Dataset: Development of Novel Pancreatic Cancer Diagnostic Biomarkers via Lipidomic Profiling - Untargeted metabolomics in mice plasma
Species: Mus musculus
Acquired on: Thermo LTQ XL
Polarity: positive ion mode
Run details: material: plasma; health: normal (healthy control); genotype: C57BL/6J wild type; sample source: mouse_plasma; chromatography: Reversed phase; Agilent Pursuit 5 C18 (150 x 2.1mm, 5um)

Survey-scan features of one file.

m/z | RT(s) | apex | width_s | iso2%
344.278 | 191 | 1.6e6 | 5 | -
309.202 | 196 | 5.5e7 | 7 | -
304.247 | 196 | 2.2e7 | 7 | -
325.176 | 196 | 4.3e6 | 6 | -
69.069 | 196 | 1.9e6 | 6 | -
199.168 | 196 | 3.9e7 | 7 | -
287.221 | 196 | 2.2e7 | 7 | -
111.116 | 197 | 1.4e7 | 7 | -
329.257 | 203 | 9.7e5 | 2 | -
205.085 | 204 | 9.7e5 | 16 | -
122.125 | 204 | 1.0e6 | 39 | -
179.063 | 205 | 9.8e5 | 8 | -
104.114 | 207 | 5.6e5 | 3 | -
468.306 | 209 | 9.7e5 | 4 | -
135.101 | 210 | 9.5e5 | 36 | -
542.322 | 210 | 6.4e5 | 2 | -
590.487 | 211 | 9.8e5 | 3 | -
518.322 | 213 | 2.8e6 | 5 | -
179.063 | 213 | 6.4e5 | 3 | -
494.322 | 216 | 7.1e6 | 4 | -
516.303 | 216 | 1.2e6 | 3 | -
569.341 | 217 | 9.6e5 | 4 | -
542.318 | 220 | 2.2e6 | 6 | -
522.343 | 220 | 1.1e6 | 4 | -
228.231 | 222 | 1.5e6 | 5 | -
568.337 | 223 | 3.9e6 | 4 | -
316.320 | 224 | 1.8e6 | 16 | -
566.319 | 224 | 7.3e5 | 3 | -
544.337 | 224 | 7.0e6 | 6 | -
520.337 | 228 | 3.0e7 | 6 | 5
200.200 | 228 | 8.9e5 | 4 | -
543.322 | 229 | 6.3e5 | 3 | -
214.252 | 232 | 1.2e6 | 9 | -
255.242 | 235 | 6.2e6 | 4 | -
301.140 | 235 | 1.3e6 | 7 | -
281.171 | 235 | 8.6e5 | 2 | -
546.353 | 236 | 2.6e6 | 4 | -
522.352 | 237 | 6.4e6 | 3 | -
496.337 | 239 | 5.3e7 | 7 | 4
991.669 | 239 | 1.0e6 | 2 | -
518.320 | 242 | 3.8e6 | 7 | -
337.272 | 242 | 7.7e6 | 4 | -
355.283 | 242 | 7.5e6 | 4 | -
377.265 | 242 | 4.6e6 | 4 | -
280.262 | 243 | 1.2e6 | 5 | -
522.352 | 246 | 1.9e7 | 6 | 5
544.335 | 246 | 2.1e6 | 8 | -
372.309 | 247 | 2.1e6 | 4 | -
318.314 | 247 | 1.7e6 | 9 | -
269.257 | 249 | 2.8e6 | 4 | -
316.319 | 249 | 1.8e6 | 8 | -
256.262 | 251 | 1.6e7 | 4 | -
230.247 | 253 | 7.7e6 | 20 | -
313.272 | 254 | 2.6e6 | 3 | -
510.353 | 254 | 1.6e6 | 2 | -
282.278 | 257 | 3.0e7 | 7 | -
325.309 | 257 | 5.7e6 | 14 | -
304.260 | 257 | 5.3e6 | 4 | -
365.301 | 257 | 4.2e6 | 11 | -
228.231 | 257 | 2.5e7 | 6 | -
270.278 | 257 | 1.8e6 | 2 | -
379.280 | 258 | 1.2e7 | 4 | -
339.288 | 258 | 9.6e6 | 5 | -
357.298 | 258 | 5.8e6 | 5 | -
353.265 | 259 | 2.2e6 | 2 | -
524.369 | 260 | 5.1e6 | 4 | -
301.140 | 260 | 2.2e6 | 16 | -
283.273 | 262 | 5.2e7 | 5 | -
240.267 | 262 | 2.9e6 | 4 | -
337.281 | 263 | 1.9e7 | 3 | -
518.319 | 264 | 2.1e6 | 2 | -
546.351 | 265 | 7.2e6 | 5 | -
356.293 | 265 | 1.6e6 | 5 | -
524.368 | 267 | 2.3e7 | 7 | 5
298.309 | 269 | 5.6e6 | 4 | -
522.353 | 269 | 9.9e5 | 2 | -
242.247 | 272 | 6.3e6 | 5 | -
228.195 | 272 | 4.0e6 | 5 | -
270.278 | 274 | 1.2e7 | 5 | -
301.140 | 274 | 1.8e6 | 12 | -
297.288 | 276 | 5.0e6 | 5 | -
371.100 | 277 | 5.9e6 | 6 | -
546.350 | 278 | 3.1e6 | 2 | -
413.264 | 278 | 1.7e7 | 5 | -
306.275 | 278 | 3.8e6 | 2 | -
284.293 | 279 | 1.4e7 | 4 | -
332.293 | 279 | 4.8e6 | 4 | -
391.283 | 280 | 2.8e7 | 11 | -
149.023 | 280 | 4.3e6 | 17 | -
279.158 | 280 | 4.0e6 | 20 | -
371.314 | 282 | 1.2e7 | 7 | -
473.315 | 282 | 6.2e6 | 3 | -
310.309 | 282 | 4.7e6 | 4 | -
393.296 | 283 | 3.9e6 | 11 | -
358.309 | 283 | 5.0e6 | 4 | -
312.325 | 285 | 3.8e6 | 4 | -
256.262 | 286 | 6.5e7 | 5 | -
298.309 | 287 | 2.0e6 | 3 | -
311.304 | 291 | 6.4e7 | 5 | 2
365.312 | 291 | 7.5e6 | 4 | -
377.297 | 291 | 4.5e6 | 5 | -
268.299 | 291 | 3.4e6 | 5 | -
381.286 | 291 | 2.0e6 | 3 | -
621.602 | 291 | 1.7e6 | 3 | -
301.140 | 295 | 1.4e6 | 14 | -
419.306 | 296 | 1.1e6 | 3 | -
326.340 | 298 | 8.3e6 | 4 | -
445.118 | 300 | 1.6e6 | 5 | -
462.144 | 300 | 1.1e6 | 3 | -
280.262 | 300 | 1.1e6 | 3 | -
282.278 | 300 | 8.0e5 | 11 | -
270.278 | 301 | 6.2e6 | 5 | -
298.309 | 302 | 1.8e7 | 4 | -
312.325 | 304 | 1.8e6 | 5 | -
505.343 | 305 | 1.9e6 | 5 | -
407.384 | 306 | 6.5e6 | 12 | -
251.095 | 306 | 8.7e5 | 10 | -
435.358 | 310 | 4.2e7 | 7 | 4
338.340 | 310 | 2.6e7 | 6 | -
323.233 | 310 | 4.1e6 | 6 | -
98.984 | 310 | 2.7e6 | 6 | -
869.710 | 310 | 1.6e6 | 3 | -
211.108 | 310 | 1.6e6 | 4 | -
457.339 | 311 | 5.8e6 | 6 | -
360.322 | 311 | 3.1e6 | 7 | -
340.356 | 315 | 7.3e6 | 5 | -
179.063 | 315 | 3.4e6 | 30 | -
366.321 | 315 | 2.5e6 | 5 | -
284.293 | 317 | 6.8e7 | 8 | 2
421.323 | 319 | 4.9e6 | 4 | -
279.158 | 319 | 2.2e6 | 16 | -
391.282 | 319 | 1.9e6 | 14 | -
104.106 | 319 | 1.3e6 | 3 | -
405.328 | 319 | 5.0e6 | 4 | -
149.022 | 320 | 1.6e6 | 21 | -
298.309 | 321 | 2.2e6 | 7 | -
419.344 | 321 | 8.8e5 | 2 | -
104.106 | 324 | 9.6e5 | 8 | -
400.340 | 325 | 1.7e6 | 14 | -
242.283 | 330 | 4.5e6 | 15 | -
425.360 | 332 | 5.1e7 | 14 | 4
447.342 | 332 | 1.7e7 | 20 | -
281.210 | 332 | 4.0e6 | 15 | -
308.293 | 332 | 2.0e6 | 4 | -
313.236 | 332 | 1.8e6 | 15 | -
155.069 | 332 | 1.1e6 | 4 | -
127.147 | 332 | 1.0e6 | 5 | -
871.697 | 332 | 9.9e5 | 4 | -
463.316 | 334 | 3.1e6 | 14 | -
682.631 | 335 | 2.0e6 | 15 | -
155.069 | 337 | 1.1e6 | 9 | -
391.282 | 345 | 9.4e5 | 24 | -
149.023 | 349 | 1.1e6 | 26 | -
258.278 | 349 | 4.3e7 | 37 | -
279.158 | 349 | 1.7e6 | 34 | -
259.189 | 349 | 1.4e6 | 31 | -
442.352 | 350 | 5.0e6 | 6 | -
281.171 | 350 | 1.3e6 | 19 | -
301.140 | 350 | 2.6e6 | 27 | -
312.324 | 351 | 1.6e6 | 5 | -
413.263 | 353 | 5.7e5 | 12 | -
701.556 | 354 | 9.2e5 | 5 | -
260.284 | 355 | 4.9e5 | 11 | -
209.051 | 358 | 6.0e5 | 25 | -
195.035 | 358 | 5.3e5 | 22 | -
157.083 | 360 | 5.9e5 | 23 | -
135.101 | 360 | 5.1e5 | 21 | -
780.550 | 363 | 5.5e5 | 5 | -
185.092 | 363 | 4.3e5 | 19 | -
368.351 | 366 | 5.2e5 | 13 | -
757.555 | 366 | 6.6e5 | 7 | -
806.566 | 371 | 5.5e5 | 5 | -
780.552 | 371 | 4.2e5 | 3 | -
424.449 | 372 | 7.2e5 | 5 | -
143.045 | 373 | 3.1e5 | 4 | -
782.566 | 377 | 1.8e6 | 7 | -
685.432 | 378 | 9.6e5 | 6 | -
104.106 | 378 | 8.5e5 | 9 | -
756.549 | 378 | 1.8e6 | 5 | -
663.450 | 379 | 5.8e6 | 6 | 10
354.371 | 379 | 4.2e5 | 4 | -
703.571 | 380 | 2.4e6 | 4 | -
379.352 | 382 | 7.4e6 | 7 | -
806.565 | 383 | 2.1e6 | 7 | -
104.106 | 384 | 3.5e5 | 7 | -
256.262 | 387 | 2.2e5 | 3 | -
732.551 | 387 | 3.6e5 | 3 | -
209.050 | 387 | 2.8e5 | 12 | -
272.293 | 387 | 2.7e5 | 8 | -
195.035 | 387 | 2.6e5 | 3 | -
115.282 | 389 | 2.1e5 | 3 | -
782.566 | 390 | 2.2e6 | 6 | 12
804.547 | 391 | 1.8e5 | 3 | -
115.296 | 393 | 2.8e5 | 8 | -
145.922 | 393 | 2.3e5 | 3 | -
808.581 | 393 | 1.6e5 | 3 | -
760.572 | 397 | 3.3e5 | 15 | -
185.092 | 404 | 2.2e5 | 10 | -
143.045 | 404 | 1.9e5 | 10 | -
780.547 | 408 | 2.8e5 | 20 | -
